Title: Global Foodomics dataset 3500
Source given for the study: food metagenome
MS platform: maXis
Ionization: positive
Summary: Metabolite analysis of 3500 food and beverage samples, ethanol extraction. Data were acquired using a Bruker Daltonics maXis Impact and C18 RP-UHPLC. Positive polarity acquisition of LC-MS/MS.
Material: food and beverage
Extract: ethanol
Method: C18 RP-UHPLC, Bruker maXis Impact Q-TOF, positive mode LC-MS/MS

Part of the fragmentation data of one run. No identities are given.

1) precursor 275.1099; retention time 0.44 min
275.109;100
273.094;57
230.139;19
124.991;14
144.104;10
84.959;9
86.095;9
258.133;8
68.998;8
85.027;6
97.025;6
165.021;6
212.127;5
127.042;5
143.002;5
167.030;5
170.994;5
82.063;5
98.974;5
115.041;5

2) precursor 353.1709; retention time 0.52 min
160.076;100
148.075;47
322.131;14
161.081;8
310.125;8
149.079;6
191.114;3
98.975;3
85.030;3
353.170;2
132.084;2
186.972;2
134.058;2
164.052;2
185.011;2

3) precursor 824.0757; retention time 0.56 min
203.053;100
644.011;49
204.058;10
645.013;8
201.073;5
365.109;5
275.109;4
479.046;3
205.058;2

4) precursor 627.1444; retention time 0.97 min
624.034;100
307.070;12
625.037;10
247.052;10
542.018;9
289.059;8
265.058;8
349.083;4
477.994;4
333.048;4
541.014;4
457.992;4
623.026;4
317.087;3
415.994;3
543.018;3
266.063;3
351.066;3
333.105;2
395.977;2

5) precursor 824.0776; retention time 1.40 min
622.028;100
203.052;33
188.071;29
644.014;17
205.098;11
623.029;10
189.074;5
365.108;4
621.945;3
624.042;3
206.103;3

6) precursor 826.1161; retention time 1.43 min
622.028;100
188.069;36
203.052;23
623.028;23
205.096;17
644.010;14
189.073;7
204.054;5
645.008;5
206.097;4
540.007;3
205.061;3

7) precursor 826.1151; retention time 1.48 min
622.027;100
188.071;47
203.053;27
623.032;13
205.096;10
644.020;9
189.076;5
249.063;4
624.010;2
146.055;2
206.100;2

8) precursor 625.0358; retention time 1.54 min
622.029;100
623.032;17
540.006;12
477.990;4
558.016;3
393.971;3
475.993;2
455.986;2

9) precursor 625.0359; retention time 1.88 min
622.029;100
623.032;18
540.006;11
477.990;4
558.018;4
475.994;2
393.971;2
455.988;2

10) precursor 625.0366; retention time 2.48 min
622.029;100
623.032;18
540.006;12
477.989;4
558.017;3
475.995;3
393.970;3

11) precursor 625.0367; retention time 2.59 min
622.029;100
623.032;18
540.006;11
477.990;4
558.016;3
475.993;3
393.970;2
455.987;2

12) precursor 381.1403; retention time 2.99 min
276.086;100
381.138;38
277.090;18
158.996;17
98.976;15
130.098;13
136.078;9
177.004;9
364.114;8
250.082;8
145.028;7
177.053;7
178.085;6
336.118;6
170.994;5
231.057;5
177.075;5
207.053;5
112.089;5
70.066;5
218.080;4

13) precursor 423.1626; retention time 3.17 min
423.163;100
177.053;23
343.167;8
121.063;6
145.027;5
365.095;3

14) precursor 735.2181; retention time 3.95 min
587.180;100
543.190;65
569.169;61
588.184;30
158.997;21
525.180;20
544.190;18
689.209;18
570.175;13
645.217;10
98.974;9
690.218;9
707.221;8
526.180;8
483.169;8
589.188;7
545.175;7
501.184;6
177.006;5
465.159;5
571.177;5
708.227;5

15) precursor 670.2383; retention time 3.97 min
203.052;100
622.027;35
493.185;31
449.192;17
629.258;17
345.151;15
511.191;14
425.197;12
161.059;10
623.034;9
375.181;7
471.203;6
630.260;6
415.170;6
587.181;6
204.059;5
494.188;5
611.243;4
655.230;4
450.192;4
185.041;4
540.004;4

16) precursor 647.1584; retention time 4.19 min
647.159;100
331.103;21
644.013;20
177.054;13
489.200;12
339.040;7
355.171;6
622.016;6
332.103;6
243.084;5
477.086;5
70.064;5

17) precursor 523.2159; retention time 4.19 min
361.090;100
523.215;38
362.095;23
479.224;15
346.069;13
300.059;8
147.043;6
328.060;6
91.052;5
347.073;5
145.026;4
177.055;4
438.208;4
273.076;4

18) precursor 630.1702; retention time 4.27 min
331.100;100
303.086;72
483.112;29
325.069;21
153.019;15
304.088;13
177.053;12
377.055;10
487.123;10
476.117;9
337.056;8
341.035;6
401.085;6
395.065;6
127.037;5
419.066;5
359.042;5
360.042;5
338.056;5
484.126;4
174.999;4
85.028;4

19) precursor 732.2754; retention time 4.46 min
555.219;100
511.231;65
203.052;61
451.210;38
691.294;36
573.232;22
556.226;20
493.219;18
433.196;14
512.232;12
459.201;12
692.295;11
495.204;11
477.207;9
452.211;8
717.275;7
469.228;7
673.283;7
631.264;6
537.202;5
359.188;5
389.214;5

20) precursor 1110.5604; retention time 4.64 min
1110.557;100
372.194;3
429.214;2
439.365;2
446.237;2
1089.045;2
626.295;2
1089.563;2
557.270;1
337.162;1
347.080;1
1101.554;1
1101.048;1
1088.047;1
334.158;1
1088.539;1

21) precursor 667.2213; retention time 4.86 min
622.028;100
667.219;52
623.034;22
473.128;6
540.008;6
624.033;6
605.219;5
607.198;4
411.128;4

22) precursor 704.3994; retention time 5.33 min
375.212;100
376.214;19
389.208;14
387.208;13
388.210;11
644.006;10
369.199;9
357.197;8
371.196;7
373.189;6
391.200;6
370.195;6
353.232;6
701.444;5
243.095;4
459.163;3
377.222;3
702.441;3
339.190;3
261.106;3
275.121;3
614.402;3

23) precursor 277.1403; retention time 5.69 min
201.046;100
219.055;25
173.052;17
202.050;10
152.943;6
277.138;5

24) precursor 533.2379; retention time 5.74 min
184.073;100
104.108;20
86.096;10
185.076;5
124.999;4
161.058;4
518.325;4
335.259;3
258.111;3
183.118;3

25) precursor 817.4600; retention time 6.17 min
817.458;100
417.215;2

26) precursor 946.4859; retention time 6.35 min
946.484;100
361.076;28
343.070;5
362.076;4

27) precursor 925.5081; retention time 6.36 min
423.362;100
145.049;33
424.366;26
405.352;21
141.017;14
127.039;8
217.198;7
163.060;7
406.353;7
581.383;7
201.163;6
567.404;6
203.180;6
365.320;6
599.398;5
159.027;5
177.163;5
215.180;5
219.176;4
189.161;4
425.367;4
217.160;4

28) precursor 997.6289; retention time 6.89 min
520.342;100
521.341;33
184.074;28
542.321;27
104.107;21
483.250;13
543.328;5
484.254;4
502.319;3
539.312;3
522.347;3
503.350;3

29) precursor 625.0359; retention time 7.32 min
622.029;100
623.031;18
540.005;11
477.989;5
558.015;3
393.970;2
455.988;2
475.994;2

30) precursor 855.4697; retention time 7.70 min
855.471;100
683.368;8
575.230;4
